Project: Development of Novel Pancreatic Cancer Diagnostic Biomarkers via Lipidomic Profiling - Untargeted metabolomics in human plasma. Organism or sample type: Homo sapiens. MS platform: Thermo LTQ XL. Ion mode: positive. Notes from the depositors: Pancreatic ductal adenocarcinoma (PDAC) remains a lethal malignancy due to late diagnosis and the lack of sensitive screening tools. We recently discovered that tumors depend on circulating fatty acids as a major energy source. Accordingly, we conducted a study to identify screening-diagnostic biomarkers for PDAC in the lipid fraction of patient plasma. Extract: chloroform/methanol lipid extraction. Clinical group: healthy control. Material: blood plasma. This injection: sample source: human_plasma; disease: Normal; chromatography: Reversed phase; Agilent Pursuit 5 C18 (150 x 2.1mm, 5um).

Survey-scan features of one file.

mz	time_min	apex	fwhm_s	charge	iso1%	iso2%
413.264	12.40	4.1e5	105	-	-	-
185.092	12.50	1.3e6	454	-	-	-
143.045	12.50	9.8e5	462	-	-	-
157.081	12.50	7.1e5	89	-	-	-
122.125	12.57	3.8e5	40	-	-	-
205.085	12.60	3.2e5	21	-	-	-
367.334	12.70	6.0e5	15	-	-	-
369.350	12.70	3.3e5	9	-	-	-
157.067	12.72	3.8e5	9	-	-	-
158.963	12.80	2.6e5	4	-	-	-
391.282	12.81	2.7e5	2	-	-	-
157.066	12.85	3.4e5	6	-	-	-
158.963	12.92	2.7e5	4	-	-	-
157.061	12.95	3.3e5	11	-	-	-
157.066	13.00	3.7e5	5	-	-	-
205.085	13.09	3.0e5	19	-	-	-
282.174	13.15	2.7e5	5	-	-	-
157.067	13.18	3.3e5	10	-	-	-
533.524	13.32	2.1e6	15	1	33	-
157.061	13.50	3.0e5	10	-	-	-
122.125	13.71	4.5e5	75	-	-	-
135.101	13.73	3.2e5	20	-	-	-
157.061	13.83	3.2e5	9	-	-	-
157.081	13.95	7.3e5	18	-	-	-
135.101	13.95	3.0e5	3	-	-	-
438.502	13.98	7.4e5	26	-	-	-
369.350	14.20	3.9e5	7	-	-	-
135.101	14.26	3.5e5	25	-	-	-
369.350	14.34	4.2e5	8	-	-	-
157.061	14.34	3.4e5	8	-	-	-
280.161	14.44	2.8e5	4	-	-	-
90.976	14.45	3.0e5	3	-	-	-
149.022	14.49	5.0e5	398	-	-	-
157.061	14.52	3.6e5	7	-	-	-
100.998	14.66	3.3e5	10	-	-	-
157.081	14.67	7.9e5	49	-	-	-
157.079	14.82	7.6e5	3	-	-	-
279.158	14.92	2.1e6	402	-	-	-
157.082	14.95	8.2e5	10	-	-	-
157.079	15.01	8.4e5	11	-	-	-
